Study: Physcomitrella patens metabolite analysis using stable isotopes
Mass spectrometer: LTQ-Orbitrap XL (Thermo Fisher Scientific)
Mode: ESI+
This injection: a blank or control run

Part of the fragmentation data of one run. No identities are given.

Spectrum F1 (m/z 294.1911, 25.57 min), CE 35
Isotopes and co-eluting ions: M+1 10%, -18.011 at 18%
M/Z: 277.1687 276.1598 252.8753 249.0696 230.9229 230.0007 173.0031 101.0149
intensity: 2 18 3 100 12 4 2 3

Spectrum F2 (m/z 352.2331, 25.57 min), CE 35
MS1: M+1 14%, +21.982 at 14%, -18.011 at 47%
M/Z: 336.8849 334.8683 334.1057 311.1342 309.6673 307.9120 306.8361 288.7668 288.1496 271.3260 239.1011 221.0550 185.0037 181.0576 179.0930 171.1212 141.0401 137.0949 123.0787 121.0377 115.0230 113.0085
intensity: 26 16 91 59 5 14 29 100 34 7 7 8 8 13 16 10 8 16 30 7 14 20

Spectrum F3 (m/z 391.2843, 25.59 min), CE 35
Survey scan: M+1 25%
M/Z: 374.0725 372.8784 371.9990 349.8501 347.0551 346.0205 345.0516 328.9146 327.9628 327.0404 309.1051 280.0037 278.9281 260.8082 260.1184 167.0003 150.0660 149.1267
intensity: 4 3 4 3 4 3 5 4 3 11 8 3 44 8 15 24 4 100

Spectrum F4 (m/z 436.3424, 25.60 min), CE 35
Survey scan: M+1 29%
M/Z: 418.0695 390.9187 372.7300 355.2390 260.8811
intensity: 3 100 6 10 2

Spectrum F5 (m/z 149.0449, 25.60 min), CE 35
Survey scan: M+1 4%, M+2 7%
M/Z: 132.9887 121.0658 107.0317
intensity: 100 6 3

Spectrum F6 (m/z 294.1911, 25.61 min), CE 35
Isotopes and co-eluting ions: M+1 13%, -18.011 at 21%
M/Z: 277.1706 276.1440 252.8802 249.1698 231.1865 181.1729 123.1673 101.0879
intensity: 4 17 2 100 5 2 5 3

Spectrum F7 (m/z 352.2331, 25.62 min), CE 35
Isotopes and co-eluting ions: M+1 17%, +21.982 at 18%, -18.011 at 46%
M/Z: 334.9698 334.2409 328.7289 321.8700 316.1200 311.0980 307.0768 306.3145 289.0072 288.2558 279.2003 278.2143 271.2126 179.0860 141.1478 139.1090 131.1258 125.0416 123.1010 115.0056 113.0191 111.1178
intensity: 9 35 8 7 18 17 21 19 100 35 6 8 9 11 7 7 12 12 23 7 6 11

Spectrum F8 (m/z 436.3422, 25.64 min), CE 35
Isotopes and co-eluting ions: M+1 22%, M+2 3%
M/Z: 418.3009 400.9801 394.8615 391.1515 372.9432 355.1725 165.2047 149.1857
intensity: 5 4 5 100 9 29 2 3

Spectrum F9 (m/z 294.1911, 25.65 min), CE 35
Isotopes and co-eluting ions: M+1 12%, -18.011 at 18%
M/Z: 276.0387 258.2787 253.0055 249.9436 249.0534 231.0584 230.2673 181.0012 173.1219 101.0652
intensity: 20 2 6 3 100 11 4 4 4 4

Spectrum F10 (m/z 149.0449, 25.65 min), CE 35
M/Z: 133.0038 131.1101 121.1492 107.1119
intensity: 100 3 6 4

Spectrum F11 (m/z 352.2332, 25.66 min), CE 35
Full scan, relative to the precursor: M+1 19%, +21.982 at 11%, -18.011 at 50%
M/Z: 335.2009 334.1534 329.2414 317.1904 311.1682 308.2810 307.1340 305.9881 289.0001 281.0013 275.1305 267.1940 255.0415 231.2078 228.0029 155.1875 139.1513 137.0104 131.1088 125.1246 123.0096 121.1503
intensity: 12 72 17 5 49 5 15 9 100 5 6 8 10 6 6 7 6 6 10 12 11 7

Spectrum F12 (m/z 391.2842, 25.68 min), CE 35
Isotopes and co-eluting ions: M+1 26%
M/Z: 374.0287 373.2450 372.2176 355.2457 350.9493 349.8837 347.1813 346.2442 345.0193 329.0233 328.0768 327.1306 309.3088 299.0656 280.1998 279.0014 167.0177 150.1059 149.0312 123.1397
intensity: 5 5 3 2 2 4 6 6 7 4 4 8 6 2 2 41 25 3 100 3

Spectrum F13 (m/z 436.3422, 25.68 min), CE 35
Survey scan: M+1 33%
M/Z: 417.9815 391.1754 373.0923 355.1189 260.2594
intensity: 7 100 5 15 2

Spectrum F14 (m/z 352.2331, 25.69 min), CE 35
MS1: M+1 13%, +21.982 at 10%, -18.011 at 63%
M/Z: 335.0723 333.7872 331.3718 315.8171 311.1649 306.9701 306.2527 288.8563 270.9193 254.9449 231.0743 219.2258 215.0511 205.0490 181.1103 179.2247 170.9608 139.0215 131.1163 125.1585 115.0646 113.1109
intensity: 6 16 5 7 49 18 13 100 5 14 11 4 9 8 4 6 4 8 21 10 18 34

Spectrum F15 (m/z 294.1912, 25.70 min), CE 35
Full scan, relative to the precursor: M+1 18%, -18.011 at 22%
M/Z: 277.0596 276.0966 253.8846 253.0062 251.0959 249.0245 230.8167 172.8955 131.1270 123.1664 101.0501
intensity: 3 15 3 3 3 100 15 2 2 4 2

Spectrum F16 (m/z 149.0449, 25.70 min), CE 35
M/Z: 133.0247 131.1742 121.1169
intensity: 100 2 7

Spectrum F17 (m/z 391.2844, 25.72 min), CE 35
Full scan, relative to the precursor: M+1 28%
M/Z: 374.4032 373.1905 372.1137 349.9645 347.1999 346.1260 345.0650 329.0148 328.1522 327.0423 309.0930 299.0095 280.0327 278.9486 167.1230 150.1341 149.0497 123.1362
intensity: 3 3 4 6 4 6 5 4 4 12 4 3 2 47 26 5 100 2

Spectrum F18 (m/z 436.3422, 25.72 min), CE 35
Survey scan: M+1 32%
M/Z: 417.8557 391.0932 390.3487 373.1895 355.1214 279.0765 260.2151
intensity: 3 100 17 3 15 3 2

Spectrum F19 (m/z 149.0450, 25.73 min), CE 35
M/Z: 133.0308 121.0774 107.0659
intensity: 100 5 3

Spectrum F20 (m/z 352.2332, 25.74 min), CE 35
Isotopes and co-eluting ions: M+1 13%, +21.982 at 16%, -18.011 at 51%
M/Z: 335.3925 334.1210 331.3852 311.0624 306.8054 303.0902 288.8775 287.0317 278.0724 271.0687 260.8838 230.9583 229.9256 214.9965 197.1464 179.2264 141.1731 131.1203 125.0397 123.0385 115.0621 111.1385
intensity: 19 100 7 35 7 10 99 8 10 13 8 8 9 7 8 16 7 15 11 18 14 15

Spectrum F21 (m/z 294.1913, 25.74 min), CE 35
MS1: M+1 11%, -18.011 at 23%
M/Z: 276.2497 252.7674 250.2863 249.1159 236.2682 230.8535 221.2743 101.0152
intensity: 14 2 3 100 3 19 4 3

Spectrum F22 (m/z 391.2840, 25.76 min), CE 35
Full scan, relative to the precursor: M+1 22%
M/Z: 373.0352 371.8918 353.8653 350.8124 349.8801 347.0767 346.0226 345.1032 329.0800 328.1126 327.1577 310.1089 309.0569 299.1003 298.0933 279.8437 278.9800 278.3178 260.7502 260.1288 166.9702 149.1013
intensity: 5 4 2 3 5 4 4 6 5 4 12 2 4 2 2 3 27 3 10 9 18 100

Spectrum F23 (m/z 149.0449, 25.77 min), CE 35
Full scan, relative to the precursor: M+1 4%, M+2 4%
M/Z: 133.0958 131.0551 107.1401
intensity: 100 3 2

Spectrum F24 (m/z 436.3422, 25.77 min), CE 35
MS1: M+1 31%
M/Z: 418.1476 390.9243 373.3013 355.1898
intensity: 4 100 5 8

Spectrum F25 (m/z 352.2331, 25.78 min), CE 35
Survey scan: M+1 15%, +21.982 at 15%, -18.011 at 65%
M/Z: 337.0773 335.1157 334.1680 329.1445 316.0284 311.1279 310.3277 307.9186 306.7473 289.8314 288.8042 280.2931 270.9445 179.1774 171.2162 155.1659 131.0669 123.1576 115.0868 113.1065 111.0999 101.0081
intensity: 4 12 52 13 8 14 4 8 19 6 100 4 8 9 5 6 19 11 7 19 7 5

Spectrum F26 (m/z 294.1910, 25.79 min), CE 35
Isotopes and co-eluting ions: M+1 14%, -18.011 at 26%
M/Z: 276.2100 271.9850 253.1081 251.1533 249.1799 231.0955 192.0172 173.1425 123.1481 101.0641 98.9436
intensity: 25 3 7 2 100 24 4 3 4 4 2

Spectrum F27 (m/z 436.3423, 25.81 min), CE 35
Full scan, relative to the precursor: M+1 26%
M/Z: 417.8871 390.9475 373.0433 355.1635 337.2393
intensity: 4 100 6 14 4

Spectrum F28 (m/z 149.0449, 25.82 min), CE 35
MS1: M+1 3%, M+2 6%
M/Z: 133.0620 131.0772 121.1368 107.1100
intensity: 100 3 7 3

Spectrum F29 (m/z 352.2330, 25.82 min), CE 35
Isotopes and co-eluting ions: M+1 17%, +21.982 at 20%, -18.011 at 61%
M/Z: 343.7026 334.1795 331.7033 328.8744 316.7875 310.9169 307.0570 305.8202 289.1982 279.2130 278.2798 270.9926 261.3050 255.0326 220.0222 197.1974 179.0200 139.1170 131.0010 125.0882 123.1594 114.9776
intensity: 10 100 7 17 7 32 37 7 69 6 8 5 11 15 9 5 16 16 24 6 12 17

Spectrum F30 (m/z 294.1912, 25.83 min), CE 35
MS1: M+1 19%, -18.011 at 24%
M/Z: 276.8824 276.0017 271.1396 254.0529 253.0570 249.0828 246.0921 231.1119 219.9728 180.9590 139.1721
intensity: 4 14 2 3 6 100 3 12 3 2 2

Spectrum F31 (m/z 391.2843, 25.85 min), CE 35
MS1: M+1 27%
M/Z: 374.3204 373.0298 372.0549 355.1491 350.0003 347.2349 346.1403 345.1193 329.0604 328.3420 327.0172 309.3669 298.1736 279.9181 278.9500 260.7865 259.9606 166.9667 150.0748 149.1008
intensity: 3 5 6 3 3 5 2 4 5 4 17 3 3 3 39 11 13 23 5 100

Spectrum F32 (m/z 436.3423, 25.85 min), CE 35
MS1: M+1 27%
M/Z: 427.3308 418.1796 394.9378 390.9442 373.0768 372.1906 355.2580
intensity: 2 9 2 100 7 2 13

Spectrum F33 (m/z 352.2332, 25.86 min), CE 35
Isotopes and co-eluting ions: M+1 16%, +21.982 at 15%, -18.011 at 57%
M/Z: 336.9256 334.9843 334.1543 331.0772 317.0177 311.3350 288.9706 288.2335 282.2551 278.2375 255.1730 231.0880 179.0874 154.8842 140.8522 130.9940 125.0222 123.1047 122.0409 115.0466 113.1144 111.0537
intensity: 8 8 52 3 7 36 100 36 5 3 6 3 13 8 6 8 19 15 3 6 26 6

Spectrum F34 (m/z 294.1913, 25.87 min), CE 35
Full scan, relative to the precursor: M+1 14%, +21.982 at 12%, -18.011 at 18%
M/Z: 276.9474 276.1979 258.9220 258.1155 252.8927 249.0740 230.9126 229.9905 123.0764
intensity: 5 18 2 2 6 100 11 4 4

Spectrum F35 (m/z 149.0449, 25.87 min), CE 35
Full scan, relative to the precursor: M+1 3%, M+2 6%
M/Z: 133.0568 131.1180 121.1503 107.1385
intensity: 100 3 13 7

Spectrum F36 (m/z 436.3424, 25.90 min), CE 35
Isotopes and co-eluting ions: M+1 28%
M/Z: 418.0887 417.4674 394.8900 391.1434 390.4640 373.0136 355.1362 169.1022
intensity: 6 3 4 100 24 11 18 2

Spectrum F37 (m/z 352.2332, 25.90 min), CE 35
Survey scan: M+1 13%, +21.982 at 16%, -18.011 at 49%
M/Z: 335.2437 334.2420 329.3002 328.6696 311.3396 310.2784 307.9805 307.0991 305.7378 291.1313 288.9514 288.2081 271.0306 255.1328 181.0775 141.0455 131.1616 123.1154 121.0603 115.0966 113.1317 111.1475
intensity: 8 42 7 6 16 12 16 11 5 4 100 3 4 7 5 12 6 5 4 8 16 7

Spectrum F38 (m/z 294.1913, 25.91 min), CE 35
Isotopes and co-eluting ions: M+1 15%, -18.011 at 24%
M/Z: 277.0004 275.9926 253.9728 253.1092 249.0195 230.9444 219.9781 139.1643
intensity: 3 10 3 3 100 10 2 2

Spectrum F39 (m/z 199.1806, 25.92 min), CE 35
M/Z: 181.1438 163.1282 158.0160 155.0773 153.1283 141.1067 139.0321 126.9442 123.0978 117.1469 100.0481 74.0048 72.0605
intensity: 19 3 100 2 5 2 4 2 2 4 22 62 2

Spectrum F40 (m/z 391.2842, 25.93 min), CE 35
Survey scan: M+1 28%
M/Z: 374.1940 372.9726 371.9743 370.4264 349.7870 347.2772 344.9464 328.1675 327.0524 309.2134 280.0178 278.9326 259.9142 167.0453 150.1200 149.0473
intensity: 2 4 5 2 3 4 6 3 11 5 3 37 4 22 3 100

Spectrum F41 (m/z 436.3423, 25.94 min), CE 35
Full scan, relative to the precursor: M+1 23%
M/Z: 418.0078 394.8593 391.0374 372.8972 355.2512 279.3308
intensity: 4 2 100 5 17 3

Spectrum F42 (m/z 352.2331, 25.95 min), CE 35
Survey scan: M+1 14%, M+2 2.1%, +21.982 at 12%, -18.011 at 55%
M/Z: 335.0845 334.2739 332.0819 328.7910 316.8701 311.2009 307.1549 293.9993 288.9241 288.2091 271.2020 254.8675 248.0125 231.2142 179.1155 137.1801 131.0902 129.0793 125.0319 123.1466 115.0678 113.0767
intensity: 8 57 7 11 5 36 31 5 100 11 8 7 5 6 6 5 8 6 12 12 7 15

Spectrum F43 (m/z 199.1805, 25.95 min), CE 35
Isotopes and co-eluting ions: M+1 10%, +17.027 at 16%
M/Z: 181.0898 171.2040 162.8799 157.9895 141.0452 139.1716 117.1437 99.9215 74.0446
intensity: 19 2 3 100 2 4 4 26 64

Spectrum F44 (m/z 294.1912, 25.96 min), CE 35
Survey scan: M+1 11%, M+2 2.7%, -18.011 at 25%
M/Z: 275.9965 252.8920 250.9965 249.0444 247.8010 231.0275 229.9471 137.1798 121.1336
intensity: 15 9 2 100 4 19 3 2 3

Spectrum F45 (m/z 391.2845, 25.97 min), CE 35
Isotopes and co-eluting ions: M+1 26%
M/Z: 374.3758 373.1490 371.9434 349.9523 347.1003 346.1114 345.0436 344.1996 329.0219 328.0986 327.0829 309.2821 299.1259 278.9304 261.0127 214.9537 167.0291 150.0815 149.0488
intensity: 3 7 4 3 5 5 7 2 3 2 12 3 3 40 5 2 23 3 100

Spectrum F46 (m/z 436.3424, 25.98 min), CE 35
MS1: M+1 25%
M/Z: 417.8844 390.8701 373.0324 371.9802 355.2499
intensity: 4 100 9 2 14

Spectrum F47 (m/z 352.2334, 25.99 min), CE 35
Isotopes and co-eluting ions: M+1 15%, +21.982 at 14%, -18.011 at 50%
M/Z: 336.9832 335.1149 334.0995 311.1138 308.0035 306.8763 305.8642 291.9970 289.0045 288.0771 271.1541 255.0157 197.1933 187.1984 179.1046 142.8828 139.0868 131.0183 125.0803 121.1234 115.1087 111.0250
intensity: 9 9 100 43 7 27 21 7 100 30 11 9 8 5 11 6 7 8 6 4 11 7

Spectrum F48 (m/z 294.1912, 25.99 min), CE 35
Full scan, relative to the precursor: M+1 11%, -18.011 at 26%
M/Z: 276.3358 252.9886 249.0659 231.2411 173.0001 123.1331
intensity: 18 10 100 6 3 3

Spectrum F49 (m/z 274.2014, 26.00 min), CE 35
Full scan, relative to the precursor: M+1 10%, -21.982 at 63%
M/Z: 265.0019 263.2501 262.0096 260.0547 257.2095 256.0502 250.8691 246.2207 242.1936 239.0329 233.8242 233.0177 230.2676 211.1490 197.1844 196.0930 150.1141 119.1353 104.8916 100.9689 97.1196
intensity: 6 3 2 3 12 28 6 4 3 9 2 13 4 41 3 100 4 3 3 2 3

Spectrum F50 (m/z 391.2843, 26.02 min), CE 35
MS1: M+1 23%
M/Z: 374.2319 373.0664 372.2136 349.9036 347.2463 346.1567 344.9588 329.1826 328.0832 326.9877 311.1447 309.1850 297.9933 280.0431 278.9430 260.7205 259.9362 169.2209 167.0377 150.0369 149.0339 121.0882
intensity: 3 7 3 3 4 3 9 2 3 12 3 4 3 4 34 14 7 2 23 4 100 2

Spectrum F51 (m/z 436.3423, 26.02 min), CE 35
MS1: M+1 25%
M/Z: 418.3524 417.6650 400.2003 391.1300 373.1498 355.2194 278.8701
intensity: 5 3 2 100 9 17 3

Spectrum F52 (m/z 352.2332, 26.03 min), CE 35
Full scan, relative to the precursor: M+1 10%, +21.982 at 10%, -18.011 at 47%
M/Z: 337.2576 334.2707 321.7486 316.2580 311.2399 308.2597 307.1995 306.2867 289.0317 288.2747 278.1296 271.1821 268.2078 254.9329 236.7342 231.1300 181.0249 179.0257 147.1494 125.0972 113.1023 111.1014
intensity: 8 56 7 8 26 16 21 19 100 44 8 16 5 7 4 4 5 18 7 5 9 7

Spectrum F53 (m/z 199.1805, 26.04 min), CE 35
M/Z: 181.0372 171.1600 163.1124 158.0608 153.1499 141.0443 127.0543 117.1270 100.0451 74.0697
intensity: 17 2 3 100 3 3 3 6 28 63

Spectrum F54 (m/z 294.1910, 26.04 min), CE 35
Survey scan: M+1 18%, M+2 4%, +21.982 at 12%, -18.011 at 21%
M/Z: 277.1250 276.1469 270.9351 258.1784 252.9351 251.1062 249.1616 230.9694 215.0310
intensity: 2 13 4 3 6 3 100 10 2

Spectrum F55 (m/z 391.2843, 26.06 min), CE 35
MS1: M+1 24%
M/Z: 374.0209 373.0673 372.1443 354.0510 351.0200 349.8959 346.8380 345.9751 345.0031 329.2094 328.2428 326.9802 309.3126 298.0825 297.1227 280.0598 278.9330 259.8783 171.1910 166.9511 150.0026 149.0634
intensity: 2 6 4 2 3 2 4 3 10 6 3 13 3 2 2 3 38 6 2 22 7 100

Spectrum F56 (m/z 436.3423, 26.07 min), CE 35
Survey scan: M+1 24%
M/Z: 399.9765 390.9745 390.3641 373.0993 355.2352
intensity: 4 100 7 6 10

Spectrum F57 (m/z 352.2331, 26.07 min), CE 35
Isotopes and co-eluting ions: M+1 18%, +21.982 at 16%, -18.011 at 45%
M/Z: 335.0143 334.1439 319.9179 314.3715 311.3090 307.7831 307.1412 292.0927 289.1082 278.2083 270.7827 255.0197 239.1864 181.0586 179.2239 172.8966 123.0385 121.0615 115.1472 113.0316 111.1259 101.0250
intensity: 13 100 8 4 30 11 17 9 59 21 5 5 7 8 12 8 32 6 9 27 15 5

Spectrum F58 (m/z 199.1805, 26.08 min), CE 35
M/Z: 181.0703 178.0489 158.0208 153.1294 127.0185 117.1060 100.0346
intensity: 19 3 100 3 3 4 22

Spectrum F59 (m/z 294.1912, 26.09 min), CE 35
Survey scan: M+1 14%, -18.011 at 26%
M/Z: 277.0319 276.1624 270.8385 258.1134 253.0627 249.0250 230.8856 173.1247 123.0557
intensity: 2 18 2 4 6 100 15 2 5

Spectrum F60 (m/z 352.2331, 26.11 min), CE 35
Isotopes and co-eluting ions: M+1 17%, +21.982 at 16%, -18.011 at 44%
M/Z: 334.2477 330.9287 328.2169 315.2596 311.2875 310.3169 306.8534 288.9440 288.2423 284.2155 278.1141 271.3077 255.0245 179.0486 139.1815 137.1128 131.1172 125.0186 123.1440 115.1451 113.0621 111.1100
intensity: 81 11 9 5 28 8 36 100 70 6 12 12 5 31 11 17 14 11 17 11 24 12
